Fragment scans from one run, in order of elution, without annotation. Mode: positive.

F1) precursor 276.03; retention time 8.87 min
> 118.918 8
> 138.083 6
> 142.115 11
> 193.971 8
> 207.945 5
> 211.833 8
> 213.082 6
> 234.878 100
> 239.001 11
> 240.870 23
> 247.883 11
> 256.896 23
> 258.181 63
> 259.081 56

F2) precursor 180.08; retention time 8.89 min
> 57.072 11
> 81.007 14
> 93.092 9
> 105.994 8
> 119.005 8
> 123.915 44
> 134.138 28
> 136.945 10
> 138.998 32
> 143.819 10
> 150.104 11
> 152.125 49
> 162.060 100
> 162.930 18

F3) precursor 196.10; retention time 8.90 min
> 83.913 7
> 95.011 6
> 110.897 5
> 134.165 7
> 136.043 11
> 138.043 11
> 141.957 8
> 151.041 10
> 154.009 12
> 154.939 100
> 161.091 30
> 166.099 6
> 174.982 6
> 179.059 15

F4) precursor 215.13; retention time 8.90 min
> 95.077 8
> 118.956 7
> 132.918 5
> 155.914 5
> 157.128 9
> 165.128 6
> 169.133 13
> 170.179 10
> 171.000 8
> 173.988 48
> 188.140 6
> 194.108 8
> 196.981 100
> 197.901 7

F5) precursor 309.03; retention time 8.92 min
> 168.134 14
> 175.185 14
> 214.968 17
> 241.147 17
> 249.036 27
> 263.014 35
> 266.184 26
> 266.833 16
> 267.767 58
> 271.824 13
> 290.237 13
> 291.045 100
> 291.932 39
> 299.911 46

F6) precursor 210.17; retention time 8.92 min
> 149.999 8
> 150.958 7
> 153.996 14
> 165.060 9
> 166.977 6
> 167.996 20
> 168.882 100
> 173.910 21
> 184.999 9
> 186.787 9
> 190.053 9
> 192.124 43
> 193.046 90
> 194.209 18

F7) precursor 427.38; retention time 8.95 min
> 128.903 24
> 147.012 5
> 221.947 4
> 230.934 6
> 268.973 100
> 286.781 17
> 287.308 14
> 301.172 8
> 311.977 6
> 380.893 9
> 391.175 9
> 395.004 5
> 409.221 12
> 417.843 4

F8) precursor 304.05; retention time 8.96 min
> 113.024 15
> 230.196 12
> 245.116 70
> 249.303 12
> 254.811 13
> 259.026 24
> 262.812 100
> 267.934 15
> 269.152 20
> 277.049 21
> 285.268 15
> 286.105 45
> 286.897 65
> 295.211 25

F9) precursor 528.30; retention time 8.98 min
> 183.089 9
> 210.969 23
> 254.141 14
> 340.250 46
> 396.699 9
> 397.297 36
> 415.271 100
> 482.350 32
> 492.422 14
> 510.202 22
> 511.035 9
> 516.082 8
> 519.094 17
> 519.947 26

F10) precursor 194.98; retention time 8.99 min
> 88.932 9
> 132.979 11
> 134.999 18
> 138.016 7
> 138.888 3
> 149.065 3
> 151.109 5
> 152.082 3
> 152.842 7
> 153.884 100
> 166.007 6
> 174.146 3
> 176.035 6
> 176.957 16

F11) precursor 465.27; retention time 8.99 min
> 240.148 25
> 242.957 32
> 243.987 16
> 351.383 17
> 366.332 33
> 367.070 18
> 371.058 19
> 376.667 100
> 418.869 18
> 420.248 42
> 429.306 28
> 447.026 60
> 448.451 17
> 456.935 21

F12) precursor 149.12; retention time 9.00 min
> 58.950 5
> 72.921 100
> 103.086 24
> 106.026 11
> 106.929 15
> 108.007 3
> 116.969 39
> 121.026 17
> 128.093 22
> 130.974 63
> 139.895 10

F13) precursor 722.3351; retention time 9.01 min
> 361.361 4
> 377.127 4
> 423.240 3
> 476.159 16
> 530.193 7
> 547.375 4
> 557.454 4
> 558.162 18
> 575.104 100
> 589.205 4
> 670.446 3
> 686.908 4
> 704.379 13
> 713.352 5

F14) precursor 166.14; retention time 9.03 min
> 106.941 6
> 108.125 7
> 120.025 47
> 124.077 7
> 124.923 22
> 126.127 7
> 132.863 3
> 136.978 6
> 138.063 7
> 148.051 12
> 149.067 100

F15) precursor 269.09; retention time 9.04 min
> 80.974 8
> 95.079 6
> 139.007 5
> 158.894 4
> 195.015 5
> 211.047 7
> 215.115 4
> 222.957 13
> 226.949 10
> 227.913 17
> 233.046 5
> 236.864 22
> 248.731 11
> 251.093 100

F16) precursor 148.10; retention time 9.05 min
> 96.889 19
> 101.000 2
> 105.031 11
> 106.917 2
> 115.989 13
> 119.027 5
> 126.854 100
> 129.962 3
> 131.033 8

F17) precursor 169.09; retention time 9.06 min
> 108.904 29
> 110.857 43
> 123.011 100
> 126.913 19
> 128.025 2
> 132.999 4
> 141.037 6
> 150.930 82

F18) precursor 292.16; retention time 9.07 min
> 119.151 2
> 143.154 2
> 195.079 6
> 229.125 3
> 231.983 2
> 246.273 7
> 247.067 100
> 250.251 3
> 250.937 17
> 257.150 2
> 260.256 2
> 273.987 11
> 281.332 3
> 282.903 8

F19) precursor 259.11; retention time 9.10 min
> 121.036 4
> 168.057 3
> 168.944 8
> 185.045 25
> 187.084 6
> 198.004 6
> 211.992 3
> 213.044 32
> 215.027 12
> 216.021 13
> 217.963 6
> 222.871 4
> 230.046 15
> 241.037 100

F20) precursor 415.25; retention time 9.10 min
> 133.012 100
> 175.041 8
> 176.970 73
> 221.039 38
> 223.077 5
> 265.034 31
> 283.170 12
> 309.037 24
> 327.136 55
> 353.087 5
> 360.888 4
> 371.236 48
> 397.152 14
> 406.209 5

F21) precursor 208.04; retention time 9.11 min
> 69.072 3
> 136.042 5
> 149.038 15
> 150.089 3
> 163.172 4
> 164.119 6
> 164.997 7
> 165.918 17
> 166.942 100
> 179.943 7
> 184.886 9
> 190.138 20
> 191.164 9
> 198.892 11

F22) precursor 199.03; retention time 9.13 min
> 68.926 33
> 81.019 34
> 82.957 75
> 85.931 22
> 92.928 40
> 94.922 38
> 96.969 71
> 99.935 31
> 106.962 46
> 110.939 36
> 113.968 29
> 120.985 36
> 157.954 100
> 180.972 43

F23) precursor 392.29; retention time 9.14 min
> 148.905 100
> 149.939 39
> 166.819 24
> 167.908 12
> 261.891 7
> 278.276 2
> 279.060 11
> 279.981 37
> 327.133 3
> 333.977 3
> 346.998 5
> 374.893 2
> 386.336 3

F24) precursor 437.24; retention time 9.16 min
> 149.090 2
> 198.091 4
> 214.119 4
> 215.036 3
> 223.237 2
> 287.032 2
> 347.326 3
> 391.051 100
> 391.973 72
> 399.374 2
> 419.118 8
> 428.676 3
> 430.363 3

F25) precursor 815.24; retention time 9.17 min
> 429.488 24
> 453.694 14
> 584.479 19
> 601.540 13
> 705.801 59
> 725.393 21
> 747.376 100
> 750.121 58
> 751.636 22
> 754.814 20
> 770.841 35
> 785.463 25
> 796.536 18
> 806.202 22

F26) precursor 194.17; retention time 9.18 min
> 68.912 5
> 99.971 17
> 118.016 12
> 132.036 12
> 134.947 100
> 138.128 13
> 147.856 5
> 151.905 27
> 159.116 13
> 165.944 22
> 170.964 13
> 173.863 7
> 176.113 35
> 176.986 27

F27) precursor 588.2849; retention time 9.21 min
> 229.178 10
> 373.144 25
> 376.264 8
> 391.060 20
> 438.734 8
> 458.175 7
> 471.161 7
> 533.822 7
> 534.691 9
> 535.239 100
> 552.030 8
> 552.739 59
> 553.307 33
> 579.253 16

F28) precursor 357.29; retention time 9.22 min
> 231.209 4
> 245.785 4
> 291.163 3
> 310.836 5
> 312.991 4
> 316.031 12
> 318.899 3
> 325.290 4
> 329.064 5
> 339.149 21
> 340.268 100
> 341.097 19
> 348.156 5
> 350.857 3

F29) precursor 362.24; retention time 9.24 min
> 245.035 12
> 267.051 8
> 294.734 9
> 297.300 10
> 303.326 9
> 321.042 29
> 321.680 18
> 325.308 7
> 326.378 15
> 327.067 16
> 336.078 10
> 343.097 8
> 344.122 100
> 345.212 27

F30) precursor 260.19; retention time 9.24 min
> 84.872 69
> 98.888 11
> 144.109 2
> 200.991 100
> 214.044 5
> 215.068 3
> 218.899 12
> 224.273 2
> 225.101 3
> 242.189 8
> 243.033 8

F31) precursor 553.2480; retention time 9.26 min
> 320.390 19
> 365.062 10
> 373.082 69
> 390.763 12
> 391.462 13
> 402.127 10
> 422.146 17
> 424.007 9
> 477.298 11
> 494.399 11
> 507.103 11
> 534.430 9
> 535.162 100
> 541.847 30

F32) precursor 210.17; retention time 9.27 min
> 168.023 3
> 168.886 22
> 173.987 2
> 175.067 3
> 182.091 3
> 192.099 6
> 193.022 100
> 193.987 4

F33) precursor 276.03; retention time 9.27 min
> 148.047 7
> 189.863 3
> 190.956 4
> 201.099 4
> 206.957 3
> 215.984 3
> 217.999 9
> 226.998 7
> 231.130 8
> 234.869 100
> 241.151 5
> 247.169 7
> 258.204 19
> 259.019 7

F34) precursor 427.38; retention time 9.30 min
> 128.977 22
> 149.035 7
> 233.169 8
> 268.949 100
> 287.107 30
> 301.069 6
> 380.750 9
> 386.052 6
> 391.110 9
> 392.043 4
> 400.764 6
> 409.142 26
> 418.666 6
> 420.859 7

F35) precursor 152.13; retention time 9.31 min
> 90.011 25
> 95.931 14
> 105.055 10
> 106.866 18
> 110.080 34
> 110.868 68
> 124.055 42
> 125.094 4
> 125.950 3
> 133.969 44
> 134.950 100
> 136.902 6
> 141.968 3

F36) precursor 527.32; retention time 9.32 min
> 213.036 6
> 249.082 5
> 258.986 8
> 421.318 100
> 421.921 25
> 435.935 4
> 456.095 3
> 474.143 4
> 480.249 3
> 483.117 3
> 490.982 7
> 503.807 8
> 518.408 4
> 519.359 8

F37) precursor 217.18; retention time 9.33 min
> 73.056 41
> 126.904 42
> 144.988 31
> 154.911 35
> 161.144 14
> 170.878 78
> 172.163 23
> 173.081 30
> 174.902 41
> 175.877 75
> 199.086 100
> 199.972 39
> 207.997 31
> 217.179 90

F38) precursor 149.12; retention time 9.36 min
> 58.992 6
> 72.970 100
> 80.954 5
> 93.114 6
> 105.949 10
> 107.898 6
> 116.950 27
> 121.085 44
> 131.076 74
> 136.980 21

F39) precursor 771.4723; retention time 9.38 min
> 324.221 11
> 341.246 6
> 409.131 8
> 437.321 27
> 454.313 5
> 550.179 13
> 567.260 5
> 638.379 25
> 666.278 100
> 684.315 10
> 709.343 6
> 724.952 5
> 753.407 56
> 754.418 6

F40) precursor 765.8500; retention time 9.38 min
> 413.107 55
> 486.367 100
> 487.518 68
> 528.656 48
> 590.887 36
> 600.824 29
> 616.317 37
> 646.254 24
> 658.122 40
> 697.412 53
> 700.184 28
> 739.881 53
> 748.499 44
> 756.913 71

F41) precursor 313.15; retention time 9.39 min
> 92.926 3
> 119.970 100
> 166.059 37
> 205.065 10
> 227.238 3
> 267.004 22
> 271.913 6
> 277.069 10
> 291.985 2
> 295.101 18
> 295.693 5
> 296.319 4

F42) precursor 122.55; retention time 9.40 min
> 78.899 13
> 81.057 27
> 90.964 51
> 93.937 25
> 94.982 54
> 100.953 15
> 103.959 7
> 105.008 100
> 108.127 10
> 109.841 20
> 111.053 20

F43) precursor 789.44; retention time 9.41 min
> 444.246 12
> 494.227 18
> 511.089 59
> 512.177 40
> 529.191 100
> 575.260 26
> 579.672 8
> 623.161 25
> 640.288 36
> 641.272 14
> 658.207 77
> 753.333 12
> 771.404 15
> 772.505 19

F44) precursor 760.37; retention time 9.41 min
> 358.154 3
> 458.809 3
> 459.395 3
> 572.212 11
> 586.508 5
> 593.345 2
> 643.491 2
> 653.146 4
> 671.295 100
> 737.885 5
> 742.020 3
> 743.644 15
> 751.046 6

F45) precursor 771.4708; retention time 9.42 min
> 409.282 15
> 410.196 16
> 438.379 20
> 478.113 10
> 508.127 10
> 639.551 35
> 641.303 20
> 666.200 14
> 667.338 49
> 698.736 16
> 710.721 12
> 736.103 33
> 753.704 16
> 754.535 100

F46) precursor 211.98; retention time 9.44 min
> 93.980 12
> 118.944 12
> 152.092 6
> 165.024 3
> 166.097 6
> 170.061 100
> 170.983 9
> 176.144 2
> 191.117 3
> 193.033 3
> 194.095 18
> 194.955 19
> 203.089 3

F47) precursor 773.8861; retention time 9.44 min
> 622.296 10
> 649.484 11
> 664.315 17
> 670.647 18
> 673.671 8
> 679.936 29
> 685.311 10
> 720.360 100
> 721.099 30
> 729.341 100
> 729.875 12
> 755.575 18
> 756.294 10
> 765.502 11

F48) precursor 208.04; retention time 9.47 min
> 69.945 6
> 83.898 3
> 120.151 3
> 148.010 6
> 152.071 5
> 153.054 4
> 166.171 4
> 166.875 100
> 185.027 15
> 186.988 3
> 188.990 4
> 189.955 35
> 191.246 5
> 195.073 3

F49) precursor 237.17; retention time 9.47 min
> 102.963 86
> 117.127 45
> 160.976 66
> 163.105 11
> 174.994 33
> 176.937 24
> 179.059 25
> 181.097 13
> 187.099 15
> 191.003 22
> 194.926 25
> 200.966 15
> 205.190 12
> 219.007 100

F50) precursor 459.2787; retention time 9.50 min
> 133.101 57
> 176.940 100
> 221.096 25
> 265.146 43
> 267.029 10
> 283.228 12
> 309.191 22
> 327.124 17
> 353.179 38
> 371.175 43
> 415.199 63
> 440.214 10
> 441.280 23
> 450.150 9

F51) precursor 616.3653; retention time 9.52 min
> 240.261 6
> 386.093 19
> 389.245 3
> 424.179 4
> 440.321 4
> 450.263 8
> 457.293 7
> 467.177 100
> 468.289 21
> 485.211 48
> 580.256 4
> 581.226 9
> 598.268 21
> 599.358 5

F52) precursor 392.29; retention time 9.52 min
> 121.042 2
> 148.955 100
> 150.004 57
> 168.105 11
> 260.790 6
> 278.967 24
> 279.983 36
> 356.933 4
> 359.982 3
> 373.347 2
> 373.993 4

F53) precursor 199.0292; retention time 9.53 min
> 68.902 45
> 78.964 21
> 80.925 50
> 82.925 91
> 92.959 38
> 94.969 55
> 96.917 86
> 99.975 33
> 106.996 44
> 110.991 35
> 120.943 44
> 128.072 26
> 157.908 100
> 181.070 37

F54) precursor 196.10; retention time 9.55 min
> 80.927 8
> 97.002 7
> 135.151 6
> 136.154 9
> 137.879 7
> 153.819 25
> 154.880 100
> 161.143 32
> 168.096 8
> 172.851 6
> 174.952 7
> 178.059 43
> 178.986 35
> 186.838 12

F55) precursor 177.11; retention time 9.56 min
> 96.920 3
> 101.064 8
> 107.052 5
> 117.057 3
> 130.907 19
> 133.006 5
> 134.934 4
> 135.975 13
> 137.029 2
> 148.909 100
> 157.084 3
> 159.043 17
> 164.896 5
> 168.005 76

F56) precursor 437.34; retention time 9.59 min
> 214.215 9
> 215.101 15
> 216.049 3
> 223.176 15
> 260.043 4
> 272.233 4
> 309.214 4
> 333.057 4
> 351.093 4
> 391.167 20
> 391.993 100
> 411.248 3
> 419.314 14
> 420.197 7

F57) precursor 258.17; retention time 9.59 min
> 87.078 9
> 99.000 10
> 107.002 16
> 161.980 9
> 213.037 66
> 216.998 73
> 217.988 8
> 230.155 11
> 234.995 22
> 237.056 28
> 240.067 81
> 241.111 100
> 241.765 36
> 249.301 10

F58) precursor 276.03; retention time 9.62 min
> 193.089 5
> 201.914 9
> 203.986 10
> 216.148 6
> 219.151 8
> 220.071 5
> 222.091 5
> 227.225 6
> 232.054 11
> 234.783 100
> 241.019 5
> 248.199 11
> 258.037 11
> 267.763 9

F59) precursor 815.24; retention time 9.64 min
> 387.178 23
> 556.469 45
> 622.254 24
> 640.363 33
> 642.668 100
> 646.340 34
> 651.053 33
> 661.416 17
> 676.977 33
> 732.601 44
> 745.853 70
> 746.620 23
> 748.030 96
> 783.233 36

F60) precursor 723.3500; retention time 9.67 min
> 544.909 71
> 558.168 37
> 574.220 34
> 600.403 43
> 613.868 100
> 621.749 45
> 658.983 97
> 672.681 79
> 680.388 55
> 701.734 79
> 702.431 36
> 703.493 60
> 705.503 40
> 714.224 85

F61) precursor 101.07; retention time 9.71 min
> 55.033 3
> 59.923 100
> 72.880 8
> 82.968 10

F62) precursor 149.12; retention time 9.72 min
> 71.885 3
> 72.943 100
> 83.080 6
> 86.869 10
> 90.863 4
> 106.978 15
> 107.954 5
> 116.876 27
> 120.920 65
> 122.104 8
> 125.156 7
> 127.164 5
> 127.917 58
> 130.840 94

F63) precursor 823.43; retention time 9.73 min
> 343.285 39
> 386.257 50
> 648.477 26
> 676.179 25
> 682.387 43
> 685.939 28
> 714.706 55
> 731.749 31
> 736.168 30
> 740.808 61
> 741.577 95
> 749.148 47
> 749.868 100
> 813.665 29

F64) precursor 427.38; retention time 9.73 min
> 128.921 36
> 141.063 9
> 218.973 5
> 260.295 6
> 269.140 100
> 273.260 6
> 287.091 48
> 301.048 8
> 328.656 6
> 381.085 5
> 383.143 7
> 386.207 9
> 391.662 6
> 409.216 40

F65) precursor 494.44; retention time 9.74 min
> 222.112 4
> 235.246 4
> 278.066 17
> 293.306 6
> 307.195 5
> 328.952 4
> 374.786 4
> 377.283 4
> 423.289 4
> 437.206 100
> 459.240 12
> 476.180 33
> 479.839 21
> 485.953 5

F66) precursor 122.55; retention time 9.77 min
> 56.917 24
> 79.950 83
> 80.948 60
> 94.008 67
> 95.017 100
> 101.941 41
> 104.040 25

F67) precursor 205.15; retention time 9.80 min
> 71.051 13
> 117.910 23
> 131.076 20
> 135.008 23
> 139.009 9
> 144.867 12
> 146.934 22
> 160.998 7
> 164.039 13
> 170.107 15
> 177.162 14
> 184.896 7
> 187.172 100
> 188.208 25

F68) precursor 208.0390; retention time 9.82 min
> 134.061 5
> 146.022 3
> 146.907 4
> 149.044 8
> 161.973 12
> 164.093 3
> 166.899 100
> 172.984 3
> 180.178 9
> 184.789 17
> 186.845 5
> 190.058 50
> 191.082 22
> 196.233 3

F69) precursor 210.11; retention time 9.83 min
> 108.038 8
> 109.974 5
> 125.978 13
> 127.093 13
> 148.035 5
> 150.183 26
> 151.168 6
> 168.025 74
> 174.791 8
> 178.026 12
> 183.127 7
> 192.061 100
> 192.957 91
> 197.940 39

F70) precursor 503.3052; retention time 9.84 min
> 176.992 86
> 221.183 56
> 223.186 17
> 265.003 43
> 309.112 36
> 327.404 17
> 352.920 14
> 371.359 34
> 415.216 100
> 432.297 15
> 458.424 21
> 459.138 52
> 485.890 17
> 493.667 32

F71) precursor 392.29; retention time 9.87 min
> 148.942 100
> 149.918 49
> 166.937 22
> 167.843 11
> 261.158 2
> 278.945 15
> 280.009 37
> 315.273 2
> 340.743 3
> 350.888 2
> 369.433 2
> 374.206 19
> 376.843 6
> 382.673 4

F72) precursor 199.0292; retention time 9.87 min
> 80.885 36
> 82.902 92
> 92.940 33
> 94.972 47
> 97.011 61
> 100.083 27
> 106.994 54
> 110.957 39
> 114.025 23
> 120.996 34
> 125.101 27
> 127.987 21
> 157.887 100
> 180.990 22

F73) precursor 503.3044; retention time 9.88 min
> 177.105 12
> 229.184 12
> 309.222 17
> 310.110 6
> 398.321 7
> 410.990 9
> 416.282 7
> 441.053 24
> 451.156 9
> 459.308 19
> 460.175 16
> 468.961 8
> 485.972 12
> 487.034 100

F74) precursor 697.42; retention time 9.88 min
> 414.196 100
> 435.173 7
> 479.514 4
> 501.810 6
> 527.245 8
> 551.459 25
> 556.943 4
> 563.423 3
> 598.032 4
> 660.923 4
> 661.508 5
> 664.396 3
> 676.734 7
> 679.648 17

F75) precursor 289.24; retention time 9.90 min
> 127.088 7
> 150.033 7
> 158.909 5
> 224.968 15
> 226.969 6
> 229.285 5
> 235.122 5
> 243.173 19
> 247.838 41
> 252.940 6
> 254.078 6
> 269.218 11
> 271.057 100
> 272.054 12

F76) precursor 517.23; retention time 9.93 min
> 291.276 12
> 292.208 14
> 374.388 5
> 385.210 8
> 395.152 18
> 431.199 18
> 438.127 93
> 439.272 25
> 455.874 9
> 490.202 9
> 499.123 100
> 499.696 57
> 503.295 6
> 508.168 43

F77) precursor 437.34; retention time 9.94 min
> 198.242 3
> 249.253 4
> 318.836 3
> 341.089 3
> 374.044 3
> 380.000 6
> 391.134 19
> 392.027 100
> 393.101 2
> 401.411 3
> 419.146 23
> 420.296 13
> 427.766 2

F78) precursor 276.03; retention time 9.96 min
> 106.917 2
> 130.961 2
> 136.093 4
> 158.974 4
> 203.200 2
> 216.091 4
> 229.028 3
> 230.030 3
> 234.115 5
> 234.965 100
> 244.172 4
> 257.987 17
> 258.775 18

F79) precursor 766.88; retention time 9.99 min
> 491.243 31
> 522.122 35
> 583.299 54
> 588.117 52
> 653.282 27
> 675.352 61
> 675.987 72
> 683.469 66
> 712.361 17
> 720.859 31
> 735.370 20
> 736.390 65
> 748.585 28
> 749.368 100

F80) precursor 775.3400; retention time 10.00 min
> 421.140 8
> 528.517 7
> 532.321 6
> 593.975 13
> 644.211 14
> 666.393 16
> 673.210 11
> 708.707 100
> 717.194 17
> 723.201 23
> 744.642 7
> 757.408 10
> 758.460 8
> 759.223 24

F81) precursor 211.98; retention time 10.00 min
> 84.053 4
> 93.899 4
> 119.014 7
> 134.852 5
> 169.058 7
> 170.077 100
> 170.858 23
> 174.066 8
> 183.047 4
> 186.080 4
> 190.929 4
> 194.168 33
> 195.117 25
> 199.802 5

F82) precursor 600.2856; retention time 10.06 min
> 241.084 11
> 383.978 12
> 385.228 16
> 403.141 35
> 419.133 8
> 469.317 20
> 487.089 16
> 493.294 9
> 547.339 63
> 563.101 19
> 564.779 100
> 565.407 14
> 582.162 80
> 591.117 14

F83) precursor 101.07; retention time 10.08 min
> 58.118 5
> 58.844 40
> 59.810 100
> 82.972 17

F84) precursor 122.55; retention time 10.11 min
> 78.876 36
> 80.936 87
> 81.973 47
> 88.112 15
> 93.917 7
> 94.952 100
> 104.037 43
> 104.978 26

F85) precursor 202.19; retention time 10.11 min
> 93.041 11
> 96.034 7
> 111.069 33
> 120.123 8
> 129.902 31
> 155.974 33
> 158.092 6
> 160.852 21
> 174.136 45
> 178.934 10
> 180.937 17
> 183.939 74
> 185.048 100
> 190.136 24

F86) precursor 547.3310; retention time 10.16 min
> 177.091 100
> 221.143 49
> 265.093 35
> 283.166 33
> 309.001 29
> 327.168 29
> 353.065 38
> 441.376 67
> 459.227 55
> 476.049 28
> 503.174 75
> 511.841 38
> 529.214 60
> 534.967 44

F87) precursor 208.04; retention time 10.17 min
> 123.152 29
> 124.091 13
> 124.989 12
> 138.064 13
> 149.025 16
> 152.188 8
> 166.036 6
> 166.863 100
> 171.992 5
> 180.032 10
> 184.872 22
> 187.119 20
> 190.165 25
> 191.103 13

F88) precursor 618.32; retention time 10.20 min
> 372.303 4
> 389.161 5
> 430.223 11
> 433.291 100
> 453.201 5
> 487.412 6
> 504.451 8
> 526.387 3
> 559.967 6
> 567.897 3
> 582.870 15
> 600.242 14
> 601.321 4
> 609.789 4

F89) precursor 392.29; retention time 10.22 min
> 148.934 100
> 149.891 54
> 166.909 29
> 167.936 11
> 208.165 2
> 278.703 8
> 279.958 20
> 287.155 2
> 316.164 2
> 317.079 2
> 328.303 3
> 333.199 3
> 356.314 4
> 374.166 11

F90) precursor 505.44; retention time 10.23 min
> 222.160 100
> 266.197 75
> 279.271 6
> 284.166 63
> 342.884 7
> 407.142 7
> 423.150 9
> 459.125 12
> 467.082 6
> 468.803 8
> 487.120 8
> 488.266 8
> 496.174 6
> 499.135 9

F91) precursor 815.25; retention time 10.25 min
> 263.239 35
> 335.862 10
> 429.364 11
> 481.034 14
> 561.546 11
> 614.347 19
> 666.360 39
> 714.961 27
> 749.836 27
> 751.403 12
> 762.214 10
> 796.117 15
> 797.307 100
> 798.277 18

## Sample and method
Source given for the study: sea water
Acquired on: TSQ Vantage (Thermo Scientific)
Sample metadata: method: reverse phase LC, TSQ Vantage SRM, ESI; material: surface seawater; setting: coastal bay, surface water
Project: MetaboLights MTBLS293 - GNPS Metabolites from surface seawater collected in Narragansett Bay
Repository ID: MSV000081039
